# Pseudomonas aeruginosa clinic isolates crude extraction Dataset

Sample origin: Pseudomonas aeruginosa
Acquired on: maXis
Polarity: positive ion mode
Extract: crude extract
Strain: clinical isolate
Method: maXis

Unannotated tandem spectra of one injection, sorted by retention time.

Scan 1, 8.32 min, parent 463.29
>70%: 463.29. 30-70%: 295.18; 351.17. 10-30%: 313.19; 331.20; 349.21; 387.25. <10%: 115.78; 135.08; 175.77; 195.33; 235.08; 254.27; 293.42; 303.22; 333.66; 339.12; 369.64.

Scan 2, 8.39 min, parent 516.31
>70%: 516.31. 30-70%: 248.12; 266.13; 404.20; 456.29. 10-30%: 174.12; 202.11; 249.12; 258.14; 267.13; 288.10; 317.16; 344.18; 345.18; 357.22; 405.20; 415.19; 457.30.

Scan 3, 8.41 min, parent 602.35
>70%: 602.35. 30-70%: 321.20; 339.21; 340.21. 10-30%: 241.04; 246.14; 274.13; 292.15; 293.15; 314.21; 334.16; 348.21; 357.22; 358.22; 521.38; 542.33; 543.34; 563.36.

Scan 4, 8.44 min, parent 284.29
>70%: 186.05. 30-70%: 146.06; 175.06. 10-30%: 174.04; 187.06; 188.06; 189.08; 200.06. <10%: 45.99; 60.39; 111.08; 130.06; 157.48; 175.12; 176.06; 202.08; 217.41; 284.28.

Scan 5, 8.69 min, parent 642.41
>70%: 642.41. 30-70%: 642.49. 10-30%: 275.14; 336.17; 362.16; 430.72; 465.18; 474.38; 508.91; 534.76; 561.27; 576.35; 601.29; 603.63; 627.47; 639.38; 640.32; 640.42.

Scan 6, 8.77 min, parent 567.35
>70%: 277.17. 30-70%: 278.17; 327.15. 10-30%: 226.94; 504.35. <10%: 85.10; 123.79; 158.96; 159.64; 220.08; 229.47; 328.15; 329.16; 332.03; 382.16; 391.49; 460.79; 528.16.

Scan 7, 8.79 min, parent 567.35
>70%: 277.17. 30-70%: 327.15. 10-30%: 158.96; 172.08; 226.94; 278.18; 328.15; 381.11; 390.84; 392.22; 392.91; 482.37; 505.36; 564.37; 565.29. <10%: 74.72; 270.18; 421.25.

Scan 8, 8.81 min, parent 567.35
>70%: 277.17. 30-70%: 327.15. 10-30%: 226.95; 278.17; 328.15; 505.36. <10%: 286.17; 326.11; 329.17; 370.25; 371.21; 394.24; 460.80; 483.37; 504.35; 565.38; 567.31; 567.34.

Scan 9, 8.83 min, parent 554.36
>70%: 551.34; 554.36. 30-70%: 552.34. 10-30%: 185.07; 241.06; 491.31. <10%: 167.06; 196.89; 197.08; 210.12; 221.04; 239.05; 261.15; 268.34; 304.27; 343.00; 401.21; 492.80.

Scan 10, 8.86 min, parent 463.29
>70%: 463.29. 30-70%: 351.17. 10-30%: 207.83; 295.11; 352.18; 365.80; 397.18; 460.30. <10%: 165.74; 171.54; 207.05; 327.21; 341.22; 350.99; 353.18; 394.65; 440.18; 444.82.

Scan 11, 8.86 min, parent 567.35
>70%: 277.17. 30-70%: 226.95; 327.15. 10-30%: 158.96; 174.95; 228.95; 244.18; 270.10; 272.20; 278.17; 323.17; 392.24; 452.27; 509.03; 532.34; 532.85; 564.38; 567.35.

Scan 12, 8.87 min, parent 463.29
>70%: 351.17; 463.29. 10-30%: 62.62; 181.12; 345.19; 347.71; 350.14; 353.18; 355.26; 407.23. <10%: 113.06; 143.06; 156.03; 197.04; 217.04; 312.87; 343.30; 399.31.

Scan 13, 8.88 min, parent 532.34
>70%: 532.34. <10%: 81.61; 105.39; 133.08; 177.11; 183.02; 188.09; 210.84; 244.17; 248.12; 309.18; 324.25; 332.80; 416.90; 463.29; 465.30; 502.23; 532.22.

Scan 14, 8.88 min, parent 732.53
>70%: 591.52; 592.52. 10-30%: 184.07; 185.07; 221.84; 290.91; 313.27; 350.29; 463.30; 465.21; 589.50; 593.52; 671.44; 677.43; 729.44. <10%: 50.96; 550.26; 575.49.

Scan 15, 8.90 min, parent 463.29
>70%: 463.29. 10-30%: 141.05; 279.22; 279.62; 282.16; 327.22; 351.17; 353.19; 399.28; 402.17; 407.24. <10%: 109.10; 211.09; 223.90; 293.26; 342.23; 352.16; 463.40.

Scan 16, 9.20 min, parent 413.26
>70%: 301.13. 30-70%: 171.00; 189.01; 413.25. 10-30%: 302.14. <10%: 53.90; 77.82; 93.18; 94.40; 124.40; 156.91; 182.82; 190.01; 282.86; 300.87; 316.87; 319.14; 324.22.

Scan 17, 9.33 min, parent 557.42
>70%: 557.42. 30-70%: 486.34. 10-30%: 220.93; 312.86; 330.88; 374.23; 487.35. <10%: 100.07; 146.39; 226.94; 288.87; 332.88; 375.19; 402.83; 446.25; 554.40; 555.46; 557.21.

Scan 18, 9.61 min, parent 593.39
>70%: 593.38. 30-70%: 213.07; 479.25; 591.37. 10-30%: 173.07; 252.86; 390.84; 421.24; 533.36. <10%: 67.96; 167.06; 211.05; 287.15; 422.25; 429.82; 458.59; 475.31; 540.08.

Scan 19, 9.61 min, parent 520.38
>70%: 250.14. 30-70%: 251.14. 10-30%: 102.74; 121.10; 133.10; 149.09; 158.96; 181.11; 191.10; 209.11; 232.13; 278.13; 284.16; 296.14; 408.26; 438.90; 520.34; 520.38.

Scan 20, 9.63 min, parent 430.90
>70%: 158.96. 10-30%: 49.91; 90.97; 106.68; 158.38; 195.86; 226.99; 234.03; 264.83; 271.22; 290.26; 369.26; 385.17; 429.22; 429.30. <10%: 70.69; 226.94; 322.87.

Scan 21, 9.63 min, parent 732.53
>70%: 591.52. 30-70%: 592.53. 10-30%: 226.94; 313.27; 354.33; 593.53; 594.53; 730.44. <10%: 109.10; 263.30; 282.26; 341.27; 346.25; 460.85; 508.65; 514.84; 537.46; 607.94.

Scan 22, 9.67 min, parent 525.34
>70%: 285.14; 313.17. 30-70%: 525.34. 10-30%: 235.16; 286.15; 314.17; 315.17. <10%: 104.74; 115.87; 136.94; 185.39; 242.28; 260.16; 260.82; 263.19; 284.14; 287.14; 303.15.

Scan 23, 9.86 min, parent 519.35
>70%: 519.35. 30-70%: 407.23. 10-30%: 408.23. <10%: 202.33; 261.17; 272.70; 295.11; 296.11; 307.11; 322.86; 349.22; 350.62; 407.79; 440.45; 463.30; 517.36; 519.27; 519.75.

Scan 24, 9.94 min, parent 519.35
>70%: 519.35. 30-70%: 407.23. 10-30%: 214.58; 322.85; 517.36; 519.30. <10%: 105.00; 187.07; 277.09; 298.91; 300.55; 344.03; 345.15; 354.32; 360.38; 364.27; 381.22; 500.82.

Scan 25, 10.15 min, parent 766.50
>70%: 226.94; 495.39. 30-70%: 362.92; 367.27; 423.33; 430.90; 466.39; 496.39; 511.39; 512.39; 618.39. 10-30%: 270.18; 306.13; 381.29; 409.32; 467.39; 625.48; 626.49.

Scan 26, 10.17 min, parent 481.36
>70%: 481.35. 30-70%: 263.19. 10-30%: 312.17; 313.17; 481.24. <10%: 89.49; 126.80; 140.95; 241.16; 247.17; 260.15; 277.13; 310.24; 371.16; 404.29; 437.21; 442.05; 478.41.

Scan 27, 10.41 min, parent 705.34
>70%: 569.37. 30-70%: 570.37. 10-30%: 226.94; 571.37. <10%: 173.07; 362.91; 553.38; 572.38; 703.42.

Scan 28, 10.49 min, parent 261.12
>70%: 175.06. 30-70%: 176.06; 188.06. 10-30%: 147.06; 261.12; 261.16. <10%: 61.59; 95.28; 127.11; 141.94; 148.06; 148.24; 149.85; 169.02; 174.54; 174.67; 194.87; 248.13.

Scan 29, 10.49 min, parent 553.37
>70%: 313.17. 30-70%: 553.37. 10-30%: 263.19; 314.18. <10%: 77.22; 82.98; 126.79; 171.98; 209.71; 211.70; 226.94; 286.99; 287.60; 315.93; 316.17; 332.14; 550.53; 551.34.

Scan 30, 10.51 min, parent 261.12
>70%: 175.06. 30-70%: 176.06; 188.07; 261.12. 10-30%: 114.55; 146.06; 147.06; 247.12; 261.16. <10%: 80.33; 92.55; 117.36; 130.07; 163.24; 168.18; 189.08; 213.81; 255.06.

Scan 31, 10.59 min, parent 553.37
>70%: 313.17. 10-30%: 263.19; 314.18; 553.37. <10%: 64.66; 158.96; 211.23; 216.92; 219.05; 226.94; 239.04; 263.16; 285.04; 311.34; 312.16; 315.18; 402.85; 551.34.

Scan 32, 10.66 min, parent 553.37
>70%: 313.17. 30-70%: 553.37. 10-30%: 314.18. <10%: 83.44; 120.82; 226.94; 244.13; 251.66; 252.99; 264.19; 298.20; 312.17; 315.17; 319.00; 356.33; 550.31; 550.61; 551.34.

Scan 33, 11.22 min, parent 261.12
>70%: 175.06. 10-30%: 82.47; 104.72; 147.06; 155.56; 166.42; 176.06; 184.08; 188.07; 189.07; 220.99; 245.11; 261.12; 261.16. <10%: 146.09; 155.06; 187.05; 219.32.

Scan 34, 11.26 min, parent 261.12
>70%: 175.06. 10-30%: 147.07; 176.06; 188.06; 189.07; 261.12; 261.16. <10%: 64.43; 66.59; 93.06; 117.89; 119.08; 143.71; 146.10; 161.18; 164.05; 172.72; 248.12.

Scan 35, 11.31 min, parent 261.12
>70%: 175.06. 30-70%: 188.07; 261.12. 10-30%: 65.17; 111.73; 126.23; 134.06; 146.06; 147.06; 161.04; 176.06; 187.06; 189.07; 247.11; 261.16. <10%: 48.21; 88.06; 186.85.

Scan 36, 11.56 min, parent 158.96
>70%: 145.07; 146.08. 10-30%: 75.01; 83.96; 87.80; 89.34; 98.03; 107.06; 107.53; 115.05; 118.06; 122.65; 127.04; 131.06; 132.07; 134.09; 144.07; 150.69.

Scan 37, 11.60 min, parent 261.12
>70%: 175.06. 10-30%: 146.06; 147.06; 176.06; 188.06; 189.07; 261.13; 261.16. <10%: 45.38; 78.25; 91.25; 122.92; 137.79; 144.05; 174.13; 187.05; 202.08; 233.11.

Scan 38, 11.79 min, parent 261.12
>70%: 175.06. 30-70%: 261.16. 10-30%: 57.44; 63.56; 64.38; 109.31; 147.06; 162.05; 176.06; 177.71; 186.13; 187.94; 199.59; 202.08; 226.49; 241.54; 250.44; 261.12.

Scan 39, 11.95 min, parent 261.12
>70%: 175.06. 30-70%: 261.12. 10-30%: 77.96; 132.61; 144.07; 146.06; 175.03; 176.06; 177.06; 180.03; 188.07; 190.08; 234.11; 248.12; 251.58; 258.11; 259.12; 261.16.

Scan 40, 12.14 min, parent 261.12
>70%: 175.06. 10-30%: 146.06; 147.06; 188.07; 247.11; 261.16. <10%: 65.10; 123.86; 145.88; 156.16; 172.08; 176.06; 200.10; 201.11; 203.09; 233.11; 249.12; 261.12.

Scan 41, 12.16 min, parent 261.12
>70%: 175.06. 10-30%: 147.06; 176.06; 188.06; 190.08; 261.12; 261.16. <10%: 55.57; 63.69; 72.59; 81.99; 137.94; 148.02; 171.31; 182.62; 186.05; 189.51; 246.71.

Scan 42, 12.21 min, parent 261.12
>70%: 175.06. 10-30%: 72.09; 121.83; 146.05; 147.06; 176.06; 188.06; 218.15; 261.12; 261.16. <10%: 65.29; 92.82; 110.76; 124.12; 128.29; 157.42; 162.79; 171.06.

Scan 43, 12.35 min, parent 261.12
>70%: 175.06. 30-70%: 261.13. 10-30%: 147.06; 176.06; 186.05; 188.06; 248.12; 261.15. <10%: 57.54; 81.91; 92.47; 95.17; 143.57; 151.57; 161.06; 162.05; 189.72; 259.11.

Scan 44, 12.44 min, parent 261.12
>70%: 175.06. 30-70%: 261.16. 10-30%: 75.31; 98.65; 107.54; 108.18; 122.16; 128.48; 139.05; 144.08; 171.04; 174.95; 176.06; 188.06; 189.07; 246.12; 248.13; 261.12.

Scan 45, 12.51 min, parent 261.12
>70%: 175.06. 10-30%: 98.89; 146.05; 147.06; 172.08; 176.06; 188.06; 189.07; 248.12; 261.12; 261.16. <10%: 101.57; 105.07; 120.82; 148.33; 170.66; 200.11; 246.13.

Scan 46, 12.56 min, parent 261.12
>70%: 175.06. 10-30%: 147.06; 176.06; 188.06; 239.01; 245.11; 248.12; 261.12; 261.16. <10%: 66.62; 68.13; 123.03; 129.45; 158.26; 175.00; 177.07; 244.10; 249.09.

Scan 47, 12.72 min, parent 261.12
>70%: 175.06. 30-70%: 261.12. 10-30%: 58.47; 69.04; 79.86; 106.07; 122.10; 125.13; 147.06; 156.31; 172.77; 176.06; 177.80; 188.07; 208.07; 233.10; 245.12; 261.16.

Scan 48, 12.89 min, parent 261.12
>70%: 175.06. 30-70%: 176.06; 261.13; 261.16. 10-30%: 47.82; 50.78; 68.84; 91.74; 129.05; 147.25; 148.07; 158.05; 159.28; 174.06; 186.44; 188.06; 189.07; 259.12.

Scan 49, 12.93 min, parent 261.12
>70%: 175.06. 10-30%: 147.07; 176.06; 188.06; 245.11; 261.12; 261.15. <10%: 47.52; 91.39; 94.66; 106.58; 144.26; 162.05; 168.57; 189.04; 204.09; 248.12; 249.13.

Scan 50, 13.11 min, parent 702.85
>70%: 226.94. 10-30%: 294.93; 362.92; 430.90. <10%: 58.29; 158.96; 227.95; 228.95; 242.92; 363.92; 431.90; 498.89.

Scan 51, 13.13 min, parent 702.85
>70%: 226.94. 10-30%: 158.96; 227.95; 294.94; 362.92. <10%: 55.97; 87.29; 159.96; 165.29; 222.08; 241.08; 295.94; 313.67; 430.89; 430.93; 528.85; 543.76; 700.84.

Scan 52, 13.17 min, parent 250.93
>70%: 158.92. 30-70%: 140.91; 176.93. 10-30%: 57.41; 96.86; 115.00; 130.93; 160.92; 173.92; 176.90; 185.88; 194.95; 213.92; 232.86; 232.91; 236.91; 250.86; 250.94.

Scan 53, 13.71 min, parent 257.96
>70%: 236.94. 30-70%: 198.91; 200.92; 218.93; 234.94. 10-30%: 71.21; 75.69; 76.38; 146.91; 194.90; 201.44; 208.92; 213.91; 216.93; 236.45; 252.94; 254.95; 258.18.

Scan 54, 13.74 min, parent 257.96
>70%: 200.92; 236.94. 30-70%: 198.92; 216.93; 218.93; 234.94. 10-30%: 99.34; 124.38; 134.94; 192.94; 202.92; 203.93; 211.92; 222.92; 224.42; 235.94; 252.94; 254.95.

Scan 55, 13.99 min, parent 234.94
>70%: 198.92; 234.94. 30-70%: 147.41; 216.93. 10-30%: 50.81; 63.72; 101.93; 107.70; 150.96; 168.92; 168.97; 171.92; 192.50; 192.91; 193.94; 200.92; 211.61; 218.40.
